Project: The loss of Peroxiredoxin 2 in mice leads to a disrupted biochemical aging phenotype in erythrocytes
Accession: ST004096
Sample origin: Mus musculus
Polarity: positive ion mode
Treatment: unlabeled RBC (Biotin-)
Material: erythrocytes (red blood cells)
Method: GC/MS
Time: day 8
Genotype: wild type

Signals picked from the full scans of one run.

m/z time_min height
106.2 13.06 6.5e4
72.2 13.07 1.2e5
69.2 13.07 1.2e5
85.2 13.07 1.1e5
119.1 13.07 1.0e5
103.1 13.07 9.2e4
96.9 13.07 9.0e4
131.3 13.07 6.8e4
145.5 13.07 5.9e4
221.2 13.08 7.1e4
84.0 13.09 6.0e4
372.1 13.09 1.0e5
341.1 13.09 9.1e4
355.2 13.10 6.4e4
301.2 13.10 7.5e4
55.1 13.10 8.6e4
70.1 13.10 8.6e4
149.1 13.11 2.2e5
57.1 13.11 1.3e5
156.2 13.11 6.1e4
148.4 13.11 1.0e5
77.3 13.13 6.6e4
313.2 13.14 6.8e4
191.1 13.15 1.2e5
192.9 13.15 7.0e4
74.1 13.16 1.1e5
145.4 13.16 6.1e4
67.2 13.16 9.4e4
131.2 13.16 8.7e4
91.2 13.16 7.9e4
78.9 13.16 7.5e4
119.1 13.16 7.2e4
95.2 13.16 6.7e4
232.4 13.17 8.4e4
146.3 13.17 8.3e4
211.0 13.17 6.7e4
429.1 13.18 6.2e4
190.7 13.18 8.9e4
192.5 13.18 7.6e4
206.1 13.19 9.0e4
55.1 13.19 7.8e4
132.9 13.20 9.7e4
129.2 13.20 8.5e4
341.5 13.20 7.3e4
96.0 13.20 1.1e5
206.5 13.21 1.6e5
72.1 13.21 8.1e4
311.4 13.21 1.2e5
131.9 13.21 6.5e4
282.1 13.22 1.1e5
101.1 13.22 6.2e4
315.2 13.22 6.3e4
354.4 13.24 5.9e4
355.1 13.25 1.2e5
206.0 13.25 1.1e5
221.1 13.25 1.1e5
148.1 13.25 8.2e4
222.2 13.25 6.9e4
429.2 13.25 7.1e4
146.8 13.26 1.3e5
327.1 13.26 6.9e4
191.0 13.27 1.2e5
72.4 13.28 1.7e5
133.2 13.28 8.3e4
192.2 13.28 6.0e4
54.1 13.28 5.9e4
206.4 13.29 1.1e5
132.6 13.30 9.9e4
221.2 13.30 8.2e4
96.0 13.31 1.0e5
282.2 13.31 9.7e4
283.2 13.31 7.1e4
429.0 13.32 6.5e4
267.1 13.32 7.3e4
192.2 13.32 6.1e4
149.1 13.33 6.9e4
205.6 13.33 6.2e4
191.0 13.33 1.3e5
146.5 13.33 7.6e4
95.0 13.33 7.3e4
119.1 13.33 6.9e4
204.3 13.34 7.0e4
132.7 13.34 5.8e4
273.2 13.36 1.2e5
274.2 13.36 1.1e5
148.0 13.36 9.6e4
186.2 13.36 1.1e5
156.2 13.36 1.1e5
225.0 13.36 6.0e4
74.1 13.37 1.4e5
55.1 13.37 8.5e4
304.1 13.37 7.6e4
401.1 13.37 7.2e4
229.1 13.37 6.4e4
128.2 13.37 6.3e4
299.1 13.37 1.1e5
93.0 13.37 1.1e5
132.1 13.37 9.6e4
325.2 13.37 6.3e4
129.1 13.37 6.2e4
193.1 13.38 1.1e5
117.0 13.40 7.2e4
190.6 13.40 7.5e4
280.8 13.40 1.6e5
149.2 13.40 6.5e4
193.2 13.41 7.2e4
146.3 13.41 6.1e4
130.9 13.41 6.0e4
281.3 13.42 1.9e5
250.2 13.42 8.2e4
197.2 13.43 6.3e4
429.2 13.45 7.0e4
146.4 13.45 6.8e4
148.2 13.45 8.5e4
206.3 13.46 1.6e5
283.1 13.46 7.8e4
272.1 13.46 6.4e4
209.2 13.47 1.5e5
190.6 13.47 1.0e5
130.9 13.47 6.7e4
191.0 13.48 1.3e5
96.9 13.48 6.2e4
205.8 13.48 6.5e4
280.5 13.49 8.4e4
341.1 13.51 1.5e5
267.1 13.51 8.1e4
191.3 13.52 1.1e5
205.3 13.52 6.4e4
267.6 13.52 6.4e4
156.2 13.52 6.1e4
149.1 13.52 6.3e4
77.1 13.53 7.9e4
327.1 13.54 6.9e4
132.7 13.54 9.7e4
355.1 13.54 6.2e4
93.1 13.56 9.3e4
129.0 13.56 6.6e4
77.1 13.57 7.6e4
146.2 13.57 7.1e4
355.1 13.59 1.3e5
221.1 13.59 1.2e5
96.1 13.59 1.1e5
340.8 13.59 7.5e4
149.1 13.59 6.5e4
265.1 13.60 6.3e4
203.2 13.61 1.1e5
309.3 13.62 6.4e4
148.2 13.62 7.2e4
283.2 13.62 6.4e4
193.1 13.63 1.1e5
72.3 13.64 8.8e4
283.2 13.64 6.5e4
205.2 13.65 8.2e4
192.2 13.65 7.3e4
119.0 13.66 7.7e4
325.1 13.67 8.2e4
190.7 13.67 7.9e4
282.9 13.67 6.5e4
206.3 13.68 1.8e5
93.1 13.68 7.3e4
77.0 13.68 6.9e4
327.0 13.68 6.0e4
267.2 13.69 6.4e4
299.1 13.69 1.3e5
377.1 13.69 8.0e4
55.1 13.70 6.6e4
266.3 13.70 6.1e4
315.2 13.70 6.1e4
149.1 13.71 6.0e4
282.3 13.71 6.4e4
146.4 13.72 1.0e5
92.6 13.72 5.8e4
342.0 13.72 7.4e4
205.8 13.74 6.7e4
191.1 13.74 1.4e5
309.4 13.74 8.7e4
177.0 13.75 6.0e4
206.4 13.76 1.8e5
72.7 13.76 3.0e5
283.2 13.76 1.0e5
280.4 13.77 7.9e4
148.2 13.77 7.7e4
267.0 13.78 1.1e5
190.2 13.79 7.2e4
282.2 13.81 1.1e5
325.0 13.81 7.4e4
93.1 13.82 8.5e4
149.0 13.83 7.8e4
192.0 13.84 6.6e4
204.1 13.84 5.9e4
355.2 13.85 6.6e4
131.1 13.85 8.4e4
325.1 13.86 7.2e4
72.2 13.86 1.1e5
69.2 13.86 6.0e4
243.3 13.86 5.9e4
280.7 13.87 1.2e5
95.2 13.88 6.7e4
192.7 13.89 7.3e4
430.2 13.89 6.2e4
